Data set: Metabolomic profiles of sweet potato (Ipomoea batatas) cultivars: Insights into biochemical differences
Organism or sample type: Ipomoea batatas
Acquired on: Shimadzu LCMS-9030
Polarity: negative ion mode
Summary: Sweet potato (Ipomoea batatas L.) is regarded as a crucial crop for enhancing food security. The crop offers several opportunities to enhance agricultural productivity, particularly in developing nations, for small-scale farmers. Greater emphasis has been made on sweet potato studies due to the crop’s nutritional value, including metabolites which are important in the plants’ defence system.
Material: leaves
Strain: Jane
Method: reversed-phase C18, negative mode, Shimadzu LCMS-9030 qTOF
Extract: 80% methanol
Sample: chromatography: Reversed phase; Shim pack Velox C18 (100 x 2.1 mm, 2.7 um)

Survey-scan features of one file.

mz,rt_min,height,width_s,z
515.4409,3.99,1.2e3,2,-
516.2522,3.99,3.0e3,2,-
673.1217,3.99,2.9e3,7,1
479.1965,3.99,2.4e3,5,1
547.2175,3.99,1.9e3,2,-
635.2744,3.99,1.7e3,4,-
911.1368,3.99,1.5e3,4,1
695.2905,3.99,1.5e3,7,-
647.1421,3.99,1.2e3,13,-
643.2060,3.99,1.1e3,7,-
265.0753,4.00,4.2e3,5,1
611.1786,4.00,3.6e3,8,-
193.0137,4.00,1.8e3,2,-
641.2250,4.00,1.7e3,6,-
739.1356,4.00,1.6e3,7,1
678.2800,4.00,1.5e3,3,-
782.2066,4.00,1.5e3,3,-
505.1837,4.00,2.4e3,6,-
680.2652,4.00,2.3e3,7,-
548.2358,4.00,2.2e3,6,-
678.3133,4.00,1.5e3,1,-
516.0300,4.00,1.5e3,3,-
598.2244,4.00,1.3e3,7,-
999.2808,4.00,1.1e3,4,-
471.1888,4.00,1.1e3,5,-
457.1719,4.01,2.1e3,5,1
514.9964,4.01,1.6e3,3,3
823.2165,4.01,1.5e3,6,-
502.2660,4.01,1.5e3,4,-
573.1660,4.01,1.4e3,10,-
548.2233,4.01,1.3e3,2,-
861.2381,4.01,1.3e3,4,1
345.1097,4.01,3.8e3,4,1
701.1323,4.01,1.5e3,6,-
552.2103,4.01,1.3e3,7,-
515.3484,4.01,1.3e3,4,-
497.3350,4.01,3.9e3,4,1
515.2807,4.01,3.8e3,6,-
514.1117,4.01,2.6e3,15,-
353.0155,4.01,2.6e3,2,-
449.1833,4.01,2.5e3,3,-
757.1208,4.01,1.8e3,5,1
515.9262,4.01,1.6e3,3,-
477.2348,4.02,2.5e3,11,-
501.2350,4.02,1.9e3,19,-
343.1462,4.02,1.6e3,3,-
193.1481,4.02,1.6e3,6,-
349.1505,4.02,1.5e3,4,-
505.2109,4.02,1.3e3,5,-
515.8290,4.02,1.3e3,2,-
515.9085,4.02,1.8e3,2,-
833.1989,4.02,1.5e3,4,1
963.2948,4.02,1.2e3,5,1
610.2084,4.02,1.1e3,1,-
373.1503,4.02,1.1e3,6,-
516.2437,4.03,3.2e3,2,-
519.2459,4.03,2.5e3,7,-
309.1014,4.03,1.9e3,6,-
612.1818,4.03,1.4e3,9,-
515.7275,4.03,1.3e3,3,-
447.1686,4.03,1.1e3,3,-
684.2557,4.03,1.0e3,3,-
439.1616,4.03,4.0e3,6,-
709.1779,4.03,3.6e3,15,1
597.2200,4.03,3.3e3,7,-
317.0701,4.03,2.3e3,4,-
553.1941,4.03,2.2e3,11,-
329.1136,4.03,1.4e3,5,-
699.1351,4.03,1.4e3,7,-
595.2108,4.03,1.9e3,6,-
484.1554,4.03,1.9e3,5,-
629.1908,4.03,1.4e3,10,-
615.2128,4.03,1.3e3,9,-
307.0860,4.03,1.1e3,5,-
705.1478,4.03,1.1e3,12,-
535.1914,4.03,1.1e3,5,-
597.3879,4.04,2.8e3,4,-
538.1059,4.04,2.5e3,17,1
516.0121,4.04,2.0e3,2,-
485.1629,4.04,1.1e3,6,-
519.1465,4.04,2.8e3,7,-
708.1671,4.04,2.0e3,12,-
587.2357,4.04,1.5e3,8,-
903.4459,4.04,1.4e3,4,-
311.0992,4.04,1.1e3,4,-
331.1225,4.04,1.1e3,5,-
440.1648,4.04,1.0e3,6,-
430.1536,4.05,1.9e3,4,-
537.2086,4.05,1.8e3,5,-
431.1366,4.05,1.8e3,6,-
550.2431,4.05,3.2e3,2,-
520.2404,4.05,1.9e3,5,-
601.2276,4.05,1.5e3,4,-
565.2341,4.05,1.4e3,2,-
563.1783,4.05,1.2e3,9,-
708.2035,4.05,1.1e3,4,-
508.2900,4.05,1.1e3,6,-
634.2238,4.05,1.1e3,16,-
451.1626,4.05,4.4e3,6,1
609.2202,4.05,2.7e3,7,-
553.2295,4.05,1.5e3,4,-
645.2185,4.05,1.3e3,5,-
544.1766,4.05,1.2e3,4,-
598.3915,4.05,1.2e3,4,-
583.2150,4.05,1.1e3,1,-
546.1840,4.06,1.8e3,3,-
521.1700,4.06,1.8e3,6,-
805.2346,4.06,1.8e3,2,-
595.2186,4.06,1.6e3,2,-
807.2519,4.06,1.3e3,4,-
191.0194,4.06,1.3e3,9,-
585.1848,4.06,1.2e3,4,-
291.1271,4.06,1.2e3,4,-
473.2042,4.06,1.0e3,11,-
539.2253,4.06,3.1e3,4,1
707.1998,4.06,2.8e3,4,-
633.2200,4.06,2.6e3,13,-
397.1508,4.06,1.8e3,8,-
445.2450,4.06,1.6e3,5,-
515.6232,4.06,1.5e3,3,-
571.1779,4.06,1.3e3,10,-
589.1933,4.06,1.1e3,11,-
511.1512,4.06,1.1e3,3,-
561.1258,4.06,2.4e3,5,1
515.2268,4.06,1.6e3,8,-
653.2173,4.06,1.5e3,3,-
372.1390,4.06,1.5e3,5,-
493.1734,4.06,1.1e3,4,-
681.2233,4.06,1.0e3,3,-
543.1729,4.07,3.6e3,4,-
578.1977,4.07,2.6e3,6,-
625.2397,4.07,1.9e3,8,-
652.2170,4.07,1.8e3,4,-
385.1513,4.07,1.6e3,7,-
465.1979,4.07,1.4e3,4,-
583.2093,4.07,1.2e3,2,-
565.2315,4.07,1.1e3,4,-
413.1129,4.08,2.9e3,4,-
592.2575,4.08,2.7e3,6,-
516.2498,4.08,2.0e3,2,-
617.2245,4.08,1.5e3,3,-
945.2538,4.08,1.1e3,3,-
526.1953,4.08,1.1e3,6,-
462.2430,4.08,3.0e3,14,-
737.1734,4.08,2.7e3,5,-
541.2302,4.08,1.6e3,6,-
927.2606,4.08,1.1e3,4,-
545.2611,4.08,4.1e3,5,1
419.2290,4.08,2.9e3,5,-
437.1459,4.08,2.2e3,5,1
229.1445,4.08,1.8e3,5,-
523.1830,4.08,1.6e3,6,-
527.2138,4.08,1.4e3,10,-
433.2448,4.08,1.2e3,9,-
589.2471,4.09,3.5e3,6,-
636.2390,4.09,3.4e3,6,-
445.1882,4.09,3.3e3,5,1
611.2347,4.09,2.5e3,7,-
459.1304,4.09,2.2e3,5,1
435.1277,4.09,1.5e3,5,-
524.1941,4.09,1.2e3,2,-
415.1551,4.09,1.2e3,11,-
470.1767,4.09,1.1e3,5,-
741.2565,4.09,1.0e3,3,-
289.1116,4.09,1.4e3,6,-
411.1304,4.09,1.3e3,4,-
949.2412,4.09,1.3e3,3,-
555.2087,4.10,2.1e3,7,-
457.2080,4.10,1.7e3,5,-
871.3604,4.10,1.6e3,4,1
639.2606,4.10,1.6e3,5,-
359.1624,4.10,1.6e3,5,-
547.2770,4.10,1.2e3,7,-
738.1769,4.10,1.1e3,6,-
501.1407,4.10,3.8e3,5,1
566.2108,4.10,1.8e3,7,-
913.3721,4.10,1.4e3,4,1
847.3089,4.10,1.4e3,4,-
604.3035,4.10,1.4e3,6,-
289.0740,4.10,1.2e3,5,-
546.1345,4.10,3.3e3,5,-
915.3884,4.10,1.9e3,4,-
498.2093,4.10,1.3e3,4,-
626.1616,4.10,1.1e3,5,-
519.1893,4.11,2.8e3,6,1
391.2701,4.11,2.1e3,5,-
935.4371,4.11,1.9e3,4,1
590.2515,4.11,1.3e3,4,-
657.2236,4.11,1.1e3,8,-
613.1964,4.11,1.1e3,9,-
479.1172,4.11,2.0e3,5,-
509.1062,4.11,1.9e3,4,-
845.2505,4.11,1.9e3,3,-
605.3166,4.11,1.4e3,5,-
671.2004,4.11,1.1e3,3,-
559.1878,4.11,1.1e3,3,-
507.1878,4.11,2.3e3,6,1
431.1926,4.11,2.2e3,9,-
367.1401,4.11,2.1e3,5,-
495.1907,4.11,1.6e3,13,-
753.2054,4.11,1.4e3,5,-
407.1877,4.11,1.2e3,7,-
493.1129,4.11,1.1e3,4,-
524.2037,4.11,1.1e3,5,-
515.2811,4.12,1.8e3,2,-
601.1925,4.12,1.8e3,6,-
547.1872,4.12,1.7e3,6,-
625.1581,4.12,2.6e3,5,-
565.1945,4.12,2.1e3,9,-
622.2055,4.12,1.2e3,5,-
535.1826,4.13,3.5e3,6,1
531.1512,4.13,2.4e3,5,1
478.1752,4.13,1.4e3,6,-
301.0848,4.13,1.3e3,5,-
443.1918,4.13,1.2e3,5,-
399.1660,4.13,1.1e3,4,-
594.1356,4.13,4.0e3,5,-
525.1623,4.13,2.2e3,4,-
869.3471,4.13,2.0e3,4,1
605.3184,4.13,1.3e3,13,-
409.1539,4.13,3.5e3,4,1
695.2901,4.13,1.5e3,5,-
377.1822,4.13,1.4e3,4,-
477.1724,4.14,4.2e3,5,-
823.5572,4.14,3.2e3,4,-
411.1654,4.14,2.6e3,4,-
711.2311,4.14,1.8e3,6,1
727.2482,4.14,1.3e3,4,-
671.2343,4.14,1.0e3,8,-
682.2812,4.14,3.2e3,15,1
481.1731,4.14,2.5e3,8,1
566.2166,4.14,1.8e3,2,-
537.1998,4.14,1.8e3,8,-
727.3535,4.14,1.5e3,9,-
641.2466,4.14,1.4e3,4,-
480.1814,4.14,1.2e3,2,-
441.1767,4.15,2.0e3,9,-
475.2561,4.15,1.8e3,13,-
579.3584,4.15,1.1e3,3,-
333.1094,4.15,2.9e3,4,-
691.2635,4.15,1.3e3,21,-
263.1288,4.15,1.3e3,5,-
391.1975,4.15,1.1e3,8,-
567.2104,4.15,3.7e3,7,1
610.2071,4.15,3.1e3,6,-
707.2802,4.15,1.7e3,4,-
824.5605,4.15,1.5e3,4,-
465.2704,4.15,1.2e3,9,-
661.2518,4.16,3.3e3,19,-
547.2231,4.16,2.4e3,3,-
621.3129,4.16,1.7e3,4,-
487.2195,4.16,1.3e3,6,-
689.2476,4.16,1.3e3,9,-
615.2694,4.16,1.3e3,7,-
640.3394,4.16,1.3e3,3,-
525.1993,4.16,1.2e3,14,-
461.2034,4.16,1.1e3,3,-
415.1977,4.16,2.7e3,5,-
799.2851,4.16,1.1e3,6,-
459.1872,4.16,2.2e3,5,1
673.3084,4.16,2.0e3,5,1
469.2206,4.16,2.0e3,6,-
418.1907,4.16,1.9e3,4,-
620.2005,4.16,1.3e3,5,-
471.2210,4.16,1.1e3,10,-
637.2884,4.17,2.3e3,11,1
677.3305,4.17,1.5e3,5,-
725.2424,4.17,1.4e3,4,-
591.1742,4.17,1.2e3,10,-
749.2688,4.17,1.1e3,8,-
725.6528,4.17,1.1e3,3,-
725.3416,4.17,3.7e3,8,-
726.5116,4.17,2.6e3,5,-
607.2980,4.17,1.6e3,13,1
589.2316,4.17,1.5e3,3,-
662.2549,4.17,1.4e3,10,-
531.2321,4.17,1.2e3,2,-
558.1955,4.17,1.2e3,4,-
725.2963,4.17,1.1e3,3,-
835.3428,4.18,3.0e3,5,1
573.2441,4.18,1.4e3,2,-
579.2867,4.18,1.3e3,5,-
512.2174,4.18,1.1e3,3,-
775.4742,4.18,3.0e3,4,1
466.1817,4.18,2.0e3,4,-
699.2522,4.18,1.4e3,4,-
557.1924,4.18,3.7e3,5,-
791.4914,4.18,3.2e3,5,1
711.3973,4.18,1.8e3,5,1
726.3445,4.18,1.7e3,8,-
714.6391,4.18,1.6e3,3,1
707.2069,4.18,1.6e3,5,-
789.4834,4.18,1.3e3,4,-
389.2551,4.19,3.2e3,8,1
619.2047,4.19,3.0e3,6,-
423.1680,4.19,2.8e3,6,1
596.3083,4.19,2.3e3,4,2
887.4513,4.19,2.0e3,6,1
507.2805,4.19,1.6e3,10,-
617.2830,4.19,1.1e3,3,-
727.2581,4.19,1.1e3,1,-
617.2702,4.19,1.5e3,5,-
715.2918,4.19,1.4e3,2,-
773.4959,4.19,1.1e3,5,-
725.6205,4.19,1.1e3,2,-
661.2165,4.20,1.7e3,6,-
715.6094,4.20,1.3e3,4,-
514.2055,4.20,1.2e3,6,-
464.2588,4.20,1.7e3,13,-
425.1464,4.20,1.2e3,6,-
408.1210,4.20,3.7e3,5,1
605.2240,4.20,3.1e3,6,1
989.6227,4.20,2.2e3,3,1
717.2768,4.20,1.4e3,5,-
627.2691,4.20,1.2e3,5,-
533.2044,4.21,1.6e3,8,-
312.1204,4.21,1.6e3,4,-
417.0660,4.21,1.3e3,5,-
669.3133,4.21,1.1e3,8,-
715.3538,4.21,1.7e3,5,-
723.3265,4.21,1.6e3,9,-
275.1134,4.21,1.5e3,4,-
457.1825,4.21,1.4e3,2,-
459.2606,4.21,1.4e3,6,-
677.2467,4.21,1.7e3,3,-
751.1903,4.21,1.5e3,5,-
707.2928,4.22,2.4e3,5,-
573.2387,4.22,2.0e3,5,-
713.3377,4.22,1.7e3,5,1
439.1571,4.22,1.4e3,3,-
437.1464,4.22,1.3e3,5,-
563.3078,4.22,1.7e3,9,1
597.2647,4.22,1.3e3,2,-
319.1670,4.22,1.3e3,4,-
745.2734,4.23,3.3e3,7,-
438.1592,4.23,1.8e3,4,-
639.2666,4.23,1.5e3,7,-
649.3067,4.23,1.4e3,5,-
373.2602,4.23,1.2e3,8,-
715.2633,4.23,1.1e3,6,-
595.2782,4.23,3.1e3,14,1
335.1172,4.23,2.6e3,5,-
557.2609,4.23,2.2e3,5,1
531.2254,4.23,1.6e3,7,-
609.3124,4.23,1.4e3,7,-
761.2687,4.23,1.3e3,4,-
715.3002,4.23,1.2e3,2,-
711.2891,4.23,1.2e3,6,-
559.1836,4.23,3.9e3,6,1
701.2664,4.23,3.2e3,5,1
569.2244,4.23,2.8e3,12,1
733.2806,4.23,2.1e3,6,-
659.2379,4.23,1.4e3,11,-
537.2241,4.23,1.3e3,3,-
421.2076,4.23,1.2e3,6,-
641.2539,4.23,1.2e3,3,-
555.2452,4.23,1.1e3,10,-
291.0911,4.23,1.1e3,5,-
511.2556,4.24,3.0e3,5,1
453.2228,4.24,1.8e3,5,-
746.2763,4.24,1.8e3,5,1
673.2521,4.24,1.7e3,9,-
648.2773,4.24,1.4e3,8,-
787.3779,4.24,1.4e3,5,1
513.2020,4.24,3.2e3,7,-
429.2043,4.24,2.4e3,5,-
289.1086,4.25,1.9e3,5,-
375.2755,4.25,1.4e3,4,-
597.2726,4.25,1.4e3,2,-
699.2452,4.25,1.2e3,3,-
561.2927,4.25,1.2e3,3,-
549.3287,4.25,2.7e3,5,-
805.3316,4.25,2.5e3,5,-
735.2930,4.25,1.6e3,4,-
713.3029,4.25,1.5e3,5,-
643.2040,4.25,1.3e3,13,-
775.2847,4.25,1.2e3,6,-
727.2531,4.25,1.2e3,6,-
709.3074,4.25,1.0e3,2,-
703.2602,4.25,2.0e3,5,-
623.3298,4.25,1.7e3,6,-
515.2204,4.25,1.5e3,1,-
561.2837,4.25,1.4e3,2,-
574.2425,4.25,1.2e3,3,-
457.1760,4.26,2.8e3,7,-
591.2084,4.26,2.6e3,7,-
523.2164,4.26,2.1e3,5,-
708.2960,4.26,1.3e3,5,-
753.2941,4.26,1.8e3,7,1
596.1460,4.26,1.4e3,6,-
719.2303,4.26,1.2e3,4,-
561.1984,4.26,2.7e3,7,-
534.2438,4.26,2.6e3,6,-
643.2392,4.26,2.2e3,8,1
545.2977,4.26,1.9e3,7,1
443.2340,4.26,1.3e3,2,-
697.3093,4.27,1.4e3,6,-
601.2761,4.27,1.1e3,3,-
617.2630,4.27,3.0e3,6,1
595.1447,4.27,2.9e3,5,-
